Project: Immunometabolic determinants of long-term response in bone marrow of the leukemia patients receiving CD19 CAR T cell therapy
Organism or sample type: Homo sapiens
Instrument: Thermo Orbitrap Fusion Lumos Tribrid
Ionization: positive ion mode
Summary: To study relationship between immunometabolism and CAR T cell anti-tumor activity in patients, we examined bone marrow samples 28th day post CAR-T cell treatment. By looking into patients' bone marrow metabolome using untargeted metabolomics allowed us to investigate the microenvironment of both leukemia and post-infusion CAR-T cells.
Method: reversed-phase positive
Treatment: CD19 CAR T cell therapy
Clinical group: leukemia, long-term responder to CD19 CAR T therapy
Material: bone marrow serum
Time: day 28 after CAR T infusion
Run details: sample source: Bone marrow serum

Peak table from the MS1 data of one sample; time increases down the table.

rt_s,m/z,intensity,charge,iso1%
454,253.1619,5.8e5,-,-
455,1080.4033,4.0e6,-,-
455,1205.9457,7.9e5,-,-
455,183.0782,7.6e5,-,-
455,464.1914,1.7e6,-,-
456,311.1652,1.0e6,-,-
456,333.1446,9.3e5,-,-
457,195.1380,8.2e5,-,-
457,149.0598,5.5e5,-,-
457,1089.0098,5.3e5,-,-
457,125.9862,1.1e6,-,-
457,123.0804,1.0e6,-,-
457,233.0786,6.3e5,-,-
457,952.8873,5.5e5,-,-
458,295.1520,8.1e5,-,-
458,122.0964,6.3e5,-,-
458,167.0128,6.2e5,-,-
459,100.5099,6.6e5,-,-
459,112.0179,5.8e5,-,-
460,111.0202,1.3e6,-,-
460,269.1568,1.3e6,-,-
460,139.9879,9.4e5,-,-
460,171.1492,5.5e5,-,-
460,496.2077,6.2e5,-,-
461,278.1387,6.8e5,-,-
462,967.7575,2.4e6,-,-
462,968.0075,2.1e6,-,-
462,967.8834,2.1e6,-,-
462,1106.1532,1.3e6,-,-
462,968.1344,1.2e6,-,-
462,968.2593,1.0e6,-,-
462,1106.2952,7.5e5,-,-
463,951.8751,1.2e6,-,-
463,1105.7181,9.3e5,-,-
463,502.3588,6.9e5,-,-
463,860.4502,6.1e5,-,-
464,217.1047,6.5e5,-,-
464,102.0338,5.7e5,-,-
465,546.3851,6.1e5,-,-
466,178.2897,2.9e6,-,-
466,1273.9196,1.6e6,-,-
466,271.1724,1.4e6,-,-
466,590.4114,5.7e5,-,-
467,1274.9193,3.9e6,-,-
467,1274.0614,3.1e6,1,103
467,1115.6818,2.8e6,-,-
467,1114.9308,2.1e6,2,209
467,1115.8079,1.4e6,-,-
467,1486.9064,1.1e6,-,-
467,1486.4027,9.1e5,3,145
467,1115.0556,3.9e6,2,96
468,363.2167,2.6e6,-,-
468,318.1913,1.1e6,-,-
468,323.1467,6.2e5,-,-
468,1280.3532,7.5e5,-,-
468,115.9640,5.5e5,-,-
469,257.1932,8.2e5,-,-
470,981.9475,3.8e6,-,-
470,1262.2163,3.5e6,-,-
470,1261.7856,3.3e6,-,-
470,981.3895,3.0e6,3,219
470,981.5016,2.7e6,3,141
471,1104.6903,4.2e6,-,-
471,1261.9286,2.7e6,-,-
471,1262.0716,2.4e6,-,-
472,1267.5007,4.1e6,-,-
472,986.5024,3.4e6,-,-
472,1093.1815,3.1e6,-,-
472,1109.6899,3.1e6,-,-
473,1093.5528,3.8e6,-,-
473,1267.3522,3.5e6,-,-
473,984.0567,3.1e6,-,-
473,1108.9330,3.0e6,2,194
473,985.9441,2.7e6,3,185
473,881.6510,4.2e6,2,166
473,1107.6861,3.9e6,-,-
473,1240.6319,3.1e6,-,-
473,1265.2139,3.0e6,-,-
473,1447.7332,2.1e6,-,-
474,882.2506,4.3e6,-,-
474,1265.3563,3.9e6,-,-
474,1091.0570,3.7e6,-,-
474,970.3833,3.1e6,-,-
474,1091.3051,3.1e6,-,-
474,1091.4302,2.8e6,-,-
476,269.1568,1.2e6,-,-
477,478.1976,2.3e6,-,-
477,1083.4390,3.0e6,-,-
477,1237.9284,2.9e6,-,-
477,962.7227,2.8e6,-,-
477,962.9470,2.0e6,-,-
477,1219.2023,1.7e6,-,-
477,1219.6339,1.2e6,-,-
478,1237.6418,4.2e6,-,-
478,1237.7853,4.1e6,-,-
478,1237.3548,3.3e6,-,-
478,1082.6868,2.9e6,2,190
478,1066.8050,2.9e6,-,-
478,1066.9306,2.8e6,-,-
478,1067.1800,2.4e6,-,-
